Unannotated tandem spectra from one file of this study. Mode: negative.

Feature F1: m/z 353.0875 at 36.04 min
135.1342 Th / 7; 172.9994 Th / 100;
178.9952 Th / 60; 191.0068 Th / 21

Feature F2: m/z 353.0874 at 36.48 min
134.9962 Th / 7; 172.9831 Th / 100;
178.9837 Th / 63; 191.0083 Th / 49

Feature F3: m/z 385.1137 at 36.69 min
223.0579 Th / 100; 247.1376 Th / 17;
367.1930 Th / 4

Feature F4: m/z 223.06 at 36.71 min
151.0628 Th / 8; 163.9838 Th / 19;
179.0331 Th / 45; 207.9628 Th / 100

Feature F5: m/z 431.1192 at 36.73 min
223.1408 Th / 17; 385.1538 Th / 100

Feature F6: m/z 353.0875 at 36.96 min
173.0450 Th / 6; 179.0647 Th / 8;
191.0315 Th / 100

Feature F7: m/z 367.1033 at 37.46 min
134.0468 Th / 6; 173.0483 Th / 3;
193.0222 Th / 100

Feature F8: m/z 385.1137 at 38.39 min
164.0799 Th / 4; 189.9843 Th / 4;
205.0524 Th / 53; 223.0662 Th / 100;
247.1301 Th / 69; 265.1692 Th / 11;
295.0702 Th / 5; 325.1740 Th / 5

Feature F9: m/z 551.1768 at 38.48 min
193.0120 Th / 13; 341.2495 Th / 11;
389.0832 Th / 100; 491.0138 Th / 7

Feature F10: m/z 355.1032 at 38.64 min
160.0202 Th / 5; 175.0768 Th / 40;
191.0809 Th / 3; 193.0274 Th / 100;
217.1049 Th / 66; 235.0941 Th / 10;
265.1675 Th / 5; 295.1029 Th / 4;
337.1487 Th / 4

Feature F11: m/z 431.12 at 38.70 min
223.1373 Th / 5; 385.1535 Th / 100

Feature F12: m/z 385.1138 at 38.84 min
164.0591 Th / 4; 190.0246 Th / 4;
205.0846 Th / 51; 223.0616 Th / 100;
247.0344 Th / 56; 265.1247 Th / 9;
295.1244 Th / 5; 325.1232 Th / 5

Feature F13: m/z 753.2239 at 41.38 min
427.2556 Th / 3; 487.1981 Th / 5;
529.2173 Th / 100; 530.2173 Th / 11;
591.4158 Th / 5

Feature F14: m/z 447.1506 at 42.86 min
153.0226 Th / 17; 197.0725 Th / 13;
249.1591 Th / 32; 267.0766 Th / 25;
271.1456 Th / 38; 385.2820 Th / 100;
403.3002 Th / 12; 429.1926 Th / 53

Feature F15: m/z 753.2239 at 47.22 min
289.1499 Th / 6; 529.1904 Th / 100;
530.2488 Th / 19

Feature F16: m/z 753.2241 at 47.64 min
223.1333 Th / 3; 289.1785 Th / 6;
529.2330 Th / 100; 530.2928 Th / 17

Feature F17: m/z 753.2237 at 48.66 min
223.1695 Th / 3; 289.2303 Th / 8;
529.2236 Th / 100; 530.2361 Th / 20

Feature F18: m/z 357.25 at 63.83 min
285.2701 Th / 4; 295.1965 Th / 7;
311.0262 Th / 10; 313.3126 Th / 6;
321.2446 Th / 5; 323.1669 Th / 10;
339.2549 Th / 100; 341.1618 Th / 13

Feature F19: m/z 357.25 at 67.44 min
203.2302 Th / 4; 285.1772 Th / 10;
295.3381 Th / 4; 297.2446 Th / 3;
313.3540 Th / 6; 321.2309 Th / 6;
323.2451 Th / 6; 339.2445 Th / 100;
341.4024 Th / 18

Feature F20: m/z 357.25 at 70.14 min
227.1733 Th / 3; 285.2501 Th / 4;
311.3566 Th / 4; 313.0078 Th / 6;
323.3735 Th / 6; 339.2424 Th / 100;
341.3948 Th / 20

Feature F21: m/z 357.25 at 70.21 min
215.1548 Th / 3; 263.2598 Th / 3;
285.3298 Th / 4; 295.2888 Th / 4;
311.2085 Th / 9; 313.1838 Th / 5;
321.3675 Th / 5; 339.2415 Th / 100;
341.3756 Th / 17

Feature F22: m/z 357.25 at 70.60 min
267.1774 Th / 3; 299.2740 Th / 7;
311.1573 Th / 9; 313.1958 Th / 5;
323.3228 Th / 7; 339.2552 Th / 100;
341.3569 Th / 21

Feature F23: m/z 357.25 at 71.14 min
185.1147 Th / 3; 285.2927 Th / 8;
311.1167 Th / 7; 313.1889 Th / 9;
315.3438 Th / 4; 321.3478 Th / 4;
323.3637 Th / 6; 339.2507 Th / 100;
341.3152 Th / 17

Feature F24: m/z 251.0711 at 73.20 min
105.0635 Th / 9; 165.1460 Th / 6;
181.0129 Th / 7; 193.0177 Th / 8;
207.0529 Th / 41; 208.1949 Th / 67;
208.8852 Th / 13; 222.0808 Th / 37;
223.0344 Th / 100

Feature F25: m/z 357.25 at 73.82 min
285.1420 Th / 4; 287.3408 Th / 4;
313.2518 Th / 3; 323.3363 Th / 5;
339.2450 Th / 100; 341.3532 Th / 25

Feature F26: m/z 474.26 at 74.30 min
277.2689 Th / 100

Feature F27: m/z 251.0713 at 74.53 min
153.1456 Th / 7; 168.9350 Th / 14;
175.1615 Th / 7; 180.1639 Th / 11;
191.2207 Th / 13; 195.2017 Th / 26;
205.1244 Th / 29; 207.1522 Th / 100;
208.1603 Th / 66; 209.1373 Th / 54;
210.1929 Th / 13; 214.8341 Th / 32;
222.1147 Th / 71; 223.1403 Th / 90;
233.1113 Th / 28; 234.1073 Th / 10;
234.9699 Th / 11; 235.9458 Th / 9

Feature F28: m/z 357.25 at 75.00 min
271.2357 Th / 8; 285.2019 Th / 6;
313.1844 Th / 4; 321.3430 Th / 3;
323.3395 Th / 7; 339.2519 Th / 100;
341.3858 Th / 11

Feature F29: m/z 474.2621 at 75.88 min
277.2608 Th / 100

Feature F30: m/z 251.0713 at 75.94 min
148.9079 Th / 2; 153.1055 Th / 1;
155.0699 Th / 2; 177.0793 Th / 3;
179.1824 Th / 4; 181.1562 Th / 2;
185.1719 Th / 2; 190.9454 Th / 3;
192.0602 Th / 1; 195.1705 Th / 6;
207.0587 Th / 17; 208.0931 Th / 10;
209.1620 Th / 8; 214.9146 Th / 8;
222.2210 Th / 4; 223.1197 Th / 12;
233.1163 Th / 15; 251.0673 Th / 100

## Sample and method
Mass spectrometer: LTQ-FT
